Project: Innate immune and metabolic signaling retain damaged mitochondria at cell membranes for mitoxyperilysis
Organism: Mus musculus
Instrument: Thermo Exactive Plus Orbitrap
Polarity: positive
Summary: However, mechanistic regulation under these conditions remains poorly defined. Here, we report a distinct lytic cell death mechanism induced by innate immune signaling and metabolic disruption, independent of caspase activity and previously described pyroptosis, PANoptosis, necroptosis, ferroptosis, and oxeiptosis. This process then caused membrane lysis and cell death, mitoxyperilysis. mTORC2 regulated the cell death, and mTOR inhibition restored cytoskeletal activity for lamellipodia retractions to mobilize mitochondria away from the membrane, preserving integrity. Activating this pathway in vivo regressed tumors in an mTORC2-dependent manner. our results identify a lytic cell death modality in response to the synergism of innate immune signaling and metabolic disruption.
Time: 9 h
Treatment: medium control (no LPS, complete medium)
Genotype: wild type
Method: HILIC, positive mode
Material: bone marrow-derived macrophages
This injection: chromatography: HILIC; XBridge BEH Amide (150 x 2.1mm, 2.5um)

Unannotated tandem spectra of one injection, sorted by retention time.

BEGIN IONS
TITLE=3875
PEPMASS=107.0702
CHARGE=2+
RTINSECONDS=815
63.0442 16
89.0597 100
91.6213 11
91.6238 4
107.0704 5
END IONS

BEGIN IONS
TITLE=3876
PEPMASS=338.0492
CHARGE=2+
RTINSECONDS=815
54.2727 15
71.0370 100
80.5904 14
81.1070 14
96.4193 14
100.3741 15
101.7786 14
113.1234 15
135.1248 15
153.6240 16
164.5074 18
177.0436 18
183.0846 29
213.8064 15
219.3316 16
243.6972 17
315.4164 18
355.6685 17
END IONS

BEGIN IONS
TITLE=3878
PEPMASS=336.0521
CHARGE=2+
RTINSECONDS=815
71.0371 10
86.0962 10
88.5536 8
104.0530 11
119.3308 8
120.0807 28
130.0652 9
132.0809 11
143.1181 8
144.0806 10
159.0916 100
170.0600 41
188.0706 8
224.9011 7
240.9596 9
248.2552 8
345.1746 8
354.0817 9
END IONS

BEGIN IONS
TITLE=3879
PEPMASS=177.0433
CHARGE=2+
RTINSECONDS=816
59.0493 7
91.0544 4
94.0650 4
94.8989 9
116.9719 7
118.9673 9
121.1012 9
135.9261 59
149.0235 8
153.9367 100
159.0805 6
159.1169 17
171.9471 8
END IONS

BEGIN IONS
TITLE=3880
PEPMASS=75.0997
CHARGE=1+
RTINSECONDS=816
74.9309 5
75.0635 1
75.0998 100
END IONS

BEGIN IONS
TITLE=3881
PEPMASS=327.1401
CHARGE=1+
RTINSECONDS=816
59.0606 100
137.0458 4
END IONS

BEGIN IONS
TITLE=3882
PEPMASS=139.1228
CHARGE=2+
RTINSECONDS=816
68.0496 17
68.9972 9
70.0652 4
72.0808 6
80.9478 3
93.0698 1
94.0650 1
96.0807 3
97.0647 1
97.0760 6
98.0964 17
110.0837 1
111.0077 6
111.0552 1
111.0917 7
116.9719 1
122.0965 2
139.1230 100
END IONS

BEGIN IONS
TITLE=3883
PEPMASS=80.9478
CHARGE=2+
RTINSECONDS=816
52.8353 2
53.0389 6
54.0342 24
68.9789 3
71.1620 2
72.5574 2
79.0542 29
80.9478 100
85.3249 2
85.6572 2
88.8717 2
93.1741 3
97.4508 2
END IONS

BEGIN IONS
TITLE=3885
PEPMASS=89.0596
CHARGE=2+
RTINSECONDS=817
54.2167 2
55.3462 3
62.3008 3
62.6410 3
67.3910 3
72.0444 7
72.0809 5
72.9371 6
80.5760 3
84.6398 3
87.0040 19
89.0597 100
90.9476 4
96.0092 6
97.1508 3
101.9474 3
104.3818 3
106.2710 3
END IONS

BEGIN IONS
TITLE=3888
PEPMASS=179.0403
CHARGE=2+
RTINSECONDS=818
58.0654 75
63.9950 7
72.0808 100
86.0964 41
91.6231 4
92.0261 79
95.0856 6
100.1121 70
109.0648 4
115.1227 4
119.0853 5
121.0646 5
134.0731 31
137.0456 9
137.9230 9
138.0431 18
138.0491 56
155.9335 23
END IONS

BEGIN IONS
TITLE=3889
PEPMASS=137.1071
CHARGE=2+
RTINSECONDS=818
94.0399 55
110.0349 96
119.0353 72
137.1073 100
END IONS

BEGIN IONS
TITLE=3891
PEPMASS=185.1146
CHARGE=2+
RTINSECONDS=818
58.0654 28
72.0808 8
112.0757 100
123.1168 75
141.1387 12
168.1383 26
185.1150 23
END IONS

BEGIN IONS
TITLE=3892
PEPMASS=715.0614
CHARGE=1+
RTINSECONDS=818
71.0371 15
73.0341 6
88.0637 8
177.0435 57
179.0406 100
181.0376 34
285.0468 14
287.0441 14
340.0464 5
END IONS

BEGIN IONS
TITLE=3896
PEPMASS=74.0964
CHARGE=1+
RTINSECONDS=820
57.0450 1
74.0964 100
END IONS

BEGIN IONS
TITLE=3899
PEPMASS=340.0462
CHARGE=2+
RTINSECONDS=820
71.0371 100
73.0341 48
73.1273 21
91.6213 27
101.7688 20
104.0866 22
117.4798 20
124.9426 23
125.8399 22
136.1647 22
138.9339 21
208.1454 23
217.4813 22
233.9973 25
318.2006 24
335.4609 25
344.5502 27
353.7256 25
END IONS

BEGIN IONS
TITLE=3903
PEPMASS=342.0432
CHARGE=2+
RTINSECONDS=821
74.0964 100
91.6228 4
137.0461 23
END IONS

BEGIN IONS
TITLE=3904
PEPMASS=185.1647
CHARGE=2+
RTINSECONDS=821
58.0654 11
70.0651 4
72.0808 10
81.0699 2
96.0807 3
98.0964 3
112.0757 38
123.1169 31
125.1075 3
126.1277 2
129.0183 3
141.1387 20
167.1543 2
168.1384 10
185.1649 100
END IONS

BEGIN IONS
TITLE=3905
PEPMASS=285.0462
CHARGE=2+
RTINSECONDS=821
57.0701 35
67.0542 17
69.0700 23
71.0855 19
81.0698 32
83.0855 60
95.0855 100
97.1013 37
109.1012 58
121.1009 26
123.1169 22
133.1010 20
211.1478 17
225.2210 26
238.0931 19
247.6560 20
250.0243 21
267.2094 25
END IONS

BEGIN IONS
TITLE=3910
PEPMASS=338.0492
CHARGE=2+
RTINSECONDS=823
69.7228 14
71.0371 100
73.0341 17
74.2258 12
91.6224 24
103.6884 12
114.0847 14
122.8674 13
127.6015 14
135.8546 12
144.3083 15
159.4859 12
177.0442 13
183.0846 20
213.7206 14
226.7292 13
279.3665 15
352.9948 15
END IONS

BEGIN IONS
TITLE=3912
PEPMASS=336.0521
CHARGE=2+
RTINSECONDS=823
71.0371 74
80.9480 13
86.0964 63
91.6224 25
95.5750 13
102.3133 13
111.5905 12
120.0807 73
125.2571 14
130.0656 15
132.0807 29
135.6192 14
136.4612 13
148.6617 13
159.0916 100
170.0600 74
177.0435 18
278.1429 13
END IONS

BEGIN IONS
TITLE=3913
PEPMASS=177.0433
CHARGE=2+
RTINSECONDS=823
59.0494 16
83.5347 4
94.9010 6
107.0853 6
116.0318 4
116.9720 5
118.9675 6
121.1013 8
131.0856 16
132.0277 5
135.9263 47
149.0233 7
153.3804 4
153.9369 100
159.0804 9
159.1169 16
171.9478 8
190.2414 4
END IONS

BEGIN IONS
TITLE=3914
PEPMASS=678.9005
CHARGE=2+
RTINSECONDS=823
96.0443 5
121.0284 10
126.0550 29
138.0550 20
144.0656 23
167.0339 9
168.0655 6
186.0761 19
197.0444 6
204.0866 14
252.2683 10
264.2682 100
265.2716 7
274.0917 8
282.2787 12
END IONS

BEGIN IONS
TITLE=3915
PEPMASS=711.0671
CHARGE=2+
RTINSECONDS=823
71.0371 11
88.0637 5
177.0435 100
179.0406 68
181.0378 6
264.2682 8
283.0497 11
285.0464 14
287.0439 4
END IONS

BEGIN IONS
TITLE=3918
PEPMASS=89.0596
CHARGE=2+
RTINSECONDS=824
61.1511 2
64.5470 2
70.5846 3
72.0444 6
72.0807 3
72.4222 3
72.9372 5
78.4811 2
87.0041 23
89.0597 100
90.6096 3
90.6990 3
90.9478 4
95.1435 2
96.0094 6
96.9359 3
98.8519 3
108.9583 14
END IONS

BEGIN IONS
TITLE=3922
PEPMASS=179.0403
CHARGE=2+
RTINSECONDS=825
58.0653 57
59.0493 15
72.0808 100
81.0700 11
92.0261 66
95.2092 10
100.1119 58
119.0856 15
121.0649 12
133.1011 12
134.0729 36
137.0961 9
137.9229 15
151.1114 11
155.9334 57
161.0958 17
161.1329 12
164.0404 11
END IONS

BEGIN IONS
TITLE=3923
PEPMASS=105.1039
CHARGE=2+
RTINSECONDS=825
58.0654 6
59.0687 9
60.0810 72
61.0844 100
END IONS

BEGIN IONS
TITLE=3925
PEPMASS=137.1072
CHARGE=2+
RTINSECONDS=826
91.6210 2
94.0399 3
109.0760 24
110.0349 6
119.0353 4
137.1073 100
END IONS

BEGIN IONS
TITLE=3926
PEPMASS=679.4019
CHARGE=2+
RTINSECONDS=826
96.0443 6
98.0600 5
121.0284 11
126.0549 32
138.0550 21
144.0655 26
167.0339 9
168.0655 7
186.0760 21
197.0445 7
204.0866 15
252.2682 10
264.2681 100
265.2715 27
274.0916 8
282.2786 12
END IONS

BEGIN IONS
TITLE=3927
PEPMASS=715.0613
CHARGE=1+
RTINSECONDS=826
71.0371 11
73.0341 8
88.0637 10
177.0435 62
179.0406 100
181.0376 36
285.0468 15
287.0435 16
340.0470 6
END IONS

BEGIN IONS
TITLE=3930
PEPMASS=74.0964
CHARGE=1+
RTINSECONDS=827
56.0498 1
74.0964 100
END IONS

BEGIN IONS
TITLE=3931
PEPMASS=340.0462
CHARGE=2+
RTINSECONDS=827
56.9159 15
71.0370 100
73.0341 38
75.1260 17
85.8768 16
105.9366 19
107.9400 19
138.4211 18
146.8989 17
153.3351 22
163.7395 23
179.0410 24
181.4945 18
201.9704 18
243.1992 20
257.7817 19
291.2941 22
299.7169 21
END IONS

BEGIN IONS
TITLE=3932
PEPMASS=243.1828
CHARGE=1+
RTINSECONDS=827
104.1070 100
END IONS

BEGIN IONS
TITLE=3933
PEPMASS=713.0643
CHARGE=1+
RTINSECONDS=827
71.0371 20
73.0341 4
88.0636 8
177.0436 82
179.0406 100
181.0377 23
283.0495 7
285.0464 18
287.0436 10
338.0497 6
340.0470 6
END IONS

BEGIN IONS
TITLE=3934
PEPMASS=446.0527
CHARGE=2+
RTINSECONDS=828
71.0371 36
73.0341 11
88.0637 18
90.0607 5
91.6218 9
177.0435 71
179.0406 100
181.0376 21
END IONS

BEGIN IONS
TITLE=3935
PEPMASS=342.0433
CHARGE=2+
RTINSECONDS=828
70.0652 47
72.9623 45
73.0341 100
79.7860 42
86.0964 53
86.5481 40
88.0535 49
109.8607 47
109.9870 43
121.1989 44
159.3499 50
165.4322 49
169.2361 49
170.5475 50
200.4847 57
236.9155 47
257.6112 61
337.7621 57
END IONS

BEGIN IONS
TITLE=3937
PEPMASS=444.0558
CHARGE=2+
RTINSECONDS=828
71.0371 31
80.9479 9
88.0637 9
177.0435 100
179.0406 62
END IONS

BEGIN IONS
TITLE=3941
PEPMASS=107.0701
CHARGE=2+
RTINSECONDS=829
63.0442 7
73.0838 4
89.0597 100
91.6216 11
END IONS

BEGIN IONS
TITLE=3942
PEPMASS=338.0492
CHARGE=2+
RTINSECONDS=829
50.0436 19
57.3067 20
61.2426 16
71.0371 100
73.0341 31
78.2971 19
86.7513 19
90.8970 20
114.0680 20
119.8144 21
136.9623 22
150.2255 21
201.0581 27
210.5819 21
230.5012 23
236.4652 25
246.7781 23
313.9319 26
END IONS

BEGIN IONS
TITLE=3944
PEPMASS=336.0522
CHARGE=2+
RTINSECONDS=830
71.0370 78
86.0964 47
86.2148 19
98.3058 19
120.0808 100
123.7463 23
135.7609 20
138.7134 19
157.4290 23
162.9351 21
181.2963 20
188.8623 23
209.7991 21
211.3331 19
224.1023 19
291.6437 27
303.9671 21
359.6462 26
END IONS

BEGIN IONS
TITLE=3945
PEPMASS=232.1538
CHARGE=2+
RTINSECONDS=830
60.0810 9
85.0284 100
173.0809 11
232.1541 12
END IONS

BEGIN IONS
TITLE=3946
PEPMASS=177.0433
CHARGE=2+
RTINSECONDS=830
59.0494 9
59.0605 5
91.0543 5
91.6830 5
94.8988 8
98.0206 6
104.3719 5
107.0857 6
111.0288 5
118.9674 11
121.1014 11
131.0856 5
135.9265 44
149.0232 21
153.9371 100
154.2162 6
159.1172 8
171.3734 5
END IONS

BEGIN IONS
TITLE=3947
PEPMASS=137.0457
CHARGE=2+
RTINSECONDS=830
81.0698 1
95.0854 1
109.0761 21
110.0350 2
119.0352 1
137.0459 100
END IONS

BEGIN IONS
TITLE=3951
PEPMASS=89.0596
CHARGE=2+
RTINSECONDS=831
55.8778 3
58.0331 3
58.0620 3
60.9530 3
72.0444 14
72.9371 5
73.6734 3
76.0603 3
77.3829 3
87.0041 33
89.0597 100
90.9477 4
91.1279 3
93.4505 3
96.4603 3
108.9582 7
END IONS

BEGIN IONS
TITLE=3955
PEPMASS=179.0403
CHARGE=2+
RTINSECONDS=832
58.0654 57
72.0808 100
81.0699 7
86.0964 41
89.0248 6
92.0262 68
95.0855 8
96.8961 6
98.0962 5
100.1120 63
119.0858 11
127.2968 5
134.0731 34
137.9228 29
155.9333 26
161.0960 24
164.0401 5
192.0888 6
END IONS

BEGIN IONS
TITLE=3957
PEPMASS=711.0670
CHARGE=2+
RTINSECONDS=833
71.0371 15
88.0635 7
177.0435 100
179.0406 75
181.0375 7
283.0493 12
285.0464 14
338.0499 6
END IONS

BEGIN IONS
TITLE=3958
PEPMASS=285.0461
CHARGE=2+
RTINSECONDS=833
55.0545 20
57.0701 39
58.4724 18
67.0543 19
69.0699 71
71.0371 66
74.9310 19
81.0699 30
83.0854 20
95.0855 100
109.1013 65
113.0962 17
123.1169 18
130.5828 19
175.1122 21
225.2218 26
236.9462 20
267.2108 20
END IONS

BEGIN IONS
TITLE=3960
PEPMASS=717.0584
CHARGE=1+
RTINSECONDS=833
71.0371 11
73.0341 10
90.0607 7
177.0435 37
179.0406 100
181.0376 61
183.0346 7
285.0469 7
287.0435 12
289.0404 6
END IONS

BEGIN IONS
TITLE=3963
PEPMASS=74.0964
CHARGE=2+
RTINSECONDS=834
74.0601 2
74.0964 100
END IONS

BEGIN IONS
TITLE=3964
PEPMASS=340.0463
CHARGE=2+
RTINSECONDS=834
56.6054 23
58.2153 18
62.4223 25
69.0701 30
70.7009 18
71.0371 56
73.0340 100
98.1048 20
108.3030 22
124.9560 21
179.0403 26
290.9542 23
308.2465 25
318.0654 29
323.8118 27
330.6981 26
354.1498 26
360.7970 25
END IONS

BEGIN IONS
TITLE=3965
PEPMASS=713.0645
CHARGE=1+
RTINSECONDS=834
71.0371 15
73.0341 4
88.0636 10
177.0436 81
179.0406 100
181.0377 22
283.0498 6
285.0468 15
287.0433 9
338.0499 6
END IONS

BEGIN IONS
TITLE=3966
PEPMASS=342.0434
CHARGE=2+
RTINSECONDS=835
55.1895 33
55.9243 38
62.7829 41
68.9085 34
73.0341 100
74.0964 45
86.0963 45
99.6117 37
100.3708 43
110.0855 39
115.5910 47
120.0433 43
124.5746 38
130.4911 44
141.4169 39
196.4313 48
229.2709 48
247.1093 42
END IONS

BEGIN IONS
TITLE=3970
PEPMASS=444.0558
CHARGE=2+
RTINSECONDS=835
71.0372 27
88.0638 5
177.0436 100
179.0408 58
END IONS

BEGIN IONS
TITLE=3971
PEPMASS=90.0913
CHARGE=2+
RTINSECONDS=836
70.0652 6
72.0808 100
90.0914 63
END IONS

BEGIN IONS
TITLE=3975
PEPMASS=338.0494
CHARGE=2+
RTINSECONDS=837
71.0371 100
73.0341 26
80.9479 14
84.3169 13
96.9953 13
131.3916 12
136.9990 13
155.8280 13
177.0429 12
177.8086 14
179.0410 18
182.0812 23
183.0847 23
203.7982 16
256.2631 17
280.4408 15
335.6636 14
354.8167 14
END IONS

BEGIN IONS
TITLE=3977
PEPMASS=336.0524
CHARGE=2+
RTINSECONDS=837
61.5540 8
71.0371 32
86.0964 100
96.4644 8
107.4169 9
117.4087 7
118.3417 7
120.0808 98
122.4635 8
122.8200 9
126.5254 7
133.9604 8
156.8645 8
181.8010 8
204.3905 8
223.1072 11
245.4327 9
358.4552 9
END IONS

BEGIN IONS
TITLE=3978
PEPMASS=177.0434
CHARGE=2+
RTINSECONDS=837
59.0494 5
91.6219 5
94.8990 10
107.0855 5
118.9674 8
121.1013 4
134.1425 4
135.9263 48
146.4936 4
149.0236 18
153.9370 100
159.1172 7
181.7762 4
186.4933 4
END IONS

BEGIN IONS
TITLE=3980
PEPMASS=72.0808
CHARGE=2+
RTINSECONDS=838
55.0546 6
56.0498 2
57.0576 4
70.0652 6
72.0808 100
END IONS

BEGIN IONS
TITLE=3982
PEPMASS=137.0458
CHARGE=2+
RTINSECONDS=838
81.0699 1
95.0855 1
109.0761 30
110.0351 1
137.0459 100
END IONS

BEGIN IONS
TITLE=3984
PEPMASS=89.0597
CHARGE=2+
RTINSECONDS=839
59.7169 2
66.9286 3
71.0684 4
72.0444 19
72.0808 4
72.9372 3
79.2757 3
80.6866 2
85.1401 2
87.0041 15
89.0597 100
90.9477 5
96.0092 4
108.9583 3
END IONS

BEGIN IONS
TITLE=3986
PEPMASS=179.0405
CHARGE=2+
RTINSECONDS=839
58.0654 68
72.0808 100
86.0964 40
92.0262 83
96.8965 5
100.1121 61
121.0647 4
133.1011 6
134.0732 30
137.0963 6
137.9227 15
155.9334 27
161.0964 7
164.0401 8
END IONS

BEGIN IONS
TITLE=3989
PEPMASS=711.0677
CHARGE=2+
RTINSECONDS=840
71.0371 13
88.0636 8
177.0436 100
179.0407 63
181.0377 6
283.0497 9
285.0469 13
338.0493 5
END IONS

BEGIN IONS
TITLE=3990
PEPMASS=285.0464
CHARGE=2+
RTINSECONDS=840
57.0701 56
69.0700 27
74.9310 17
81.0699 100
83.0855 30
95.0856 73
97.4473 16
109.1012 84
123.1170 27
136.0620 29
161.1329 16
211.1485 24
217.1957 17
238.2625 16
267.0027 16
267.2103 26
277.6191 20
290.9148 22
END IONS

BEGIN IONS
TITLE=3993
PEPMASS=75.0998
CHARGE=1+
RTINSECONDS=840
74.9309 18
75.0635 1
75.0998 100
END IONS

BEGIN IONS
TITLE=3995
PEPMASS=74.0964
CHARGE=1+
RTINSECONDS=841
74.0601 1
74.0964 100
END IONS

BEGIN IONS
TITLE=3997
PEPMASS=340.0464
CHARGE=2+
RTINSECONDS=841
50.2593 15
63.8648 15
69.0123 19
69.0700 17
71.0371 100
73.0341 87
80.8832 18
104.9634 16
106.3798 20
179.0409 27
184.8332 20
230.6163 21
237.2024 20
251.7895 22
290.3055 22
348.7881 21
349.3015 21
352.0750 22
END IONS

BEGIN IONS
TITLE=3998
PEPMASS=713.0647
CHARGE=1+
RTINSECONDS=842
71.0371 16
73.0342 4
88.0636 10
177.0436 86
179.0406 100
181.0376 25
283.0490 7
285.0466 15
287.0439 11
338.0502 8
340.0470 5
END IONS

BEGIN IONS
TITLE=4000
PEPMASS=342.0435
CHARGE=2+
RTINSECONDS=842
58.6173 42
71.0371 46
79.5765 46
80.8464 39
84.6974 44
91.6221 100
96.5578 41
103.5675 40
118.2334 43
138.7157 42
155.3016 44
174.2662 41
182.7218 39
204.9562 49
214.7129 49
234.0874 43
250.2915 42
311.2792 44
END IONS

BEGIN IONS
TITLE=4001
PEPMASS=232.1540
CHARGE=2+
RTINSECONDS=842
60.0810 9
85.0284 100
173.0809 10
232.1542 13
END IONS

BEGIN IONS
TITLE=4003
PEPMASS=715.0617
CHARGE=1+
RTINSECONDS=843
71.0371 11
73.0340 9
177.0436 54
179.0406 100
181.0377 36
285.0464 11
287.0436 13
END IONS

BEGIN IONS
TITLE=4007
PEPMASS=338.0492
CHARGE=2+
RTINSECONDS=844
61.4777 13
67.5887 14
71.0371 100
73.0342 22
90.1914 13
91.6220 24
94.7945 14
154.0862 16
172.2111 17
173.2561 16
176.1425 13
179.6967 14
179.9241 14
180.5149 13
232.4270 15
350.8204 19
351.8528 16
364.5968 14
END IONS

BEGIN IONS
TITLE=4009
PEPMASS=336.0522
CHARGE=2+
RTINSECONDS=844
54.9212 7
57.9897 8
58.0206 7
67.7748 8
70.7238 7
71.0371 60
86.0964 100
91.6229 13
91.7687 8
99.8108 8
111.5755 8
112.8558 9
120.0808 85
131.3943 7
217.0986 8
223.1078 9
293.7376 8
356.2489 9
END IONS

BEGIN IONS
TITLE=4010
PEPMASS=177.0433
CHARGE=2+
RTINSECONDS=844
59.0494 6
94.8988 5
116.9721 5
118.9676 6
123.6479 4
135.9259 52
149.0235 7
153.9370 100
159.0806 5
171.9481 7
END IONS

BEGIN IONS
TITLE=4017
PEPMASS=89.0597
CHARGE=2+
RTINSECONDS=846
56.0503 2
66.1624 2
72.0444 14
72.0809 11
72.9372 6
76.2987 3
76.8493 2
78.1773 2
87.0041 18
89.0597 100
104.9896 3
108.9583 3
END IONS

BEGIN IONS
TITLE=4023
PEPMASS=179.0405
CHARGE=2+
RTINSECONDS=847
58.0654 80
72.0809 100
86.0964 40
92.0262 77
95.0856 5
96.8965 4
100.1121 58
109.1013 6
134.0730 29
137.0960 7
137.9228 20
143.1543 4
155.9335 30
161.0957 5
END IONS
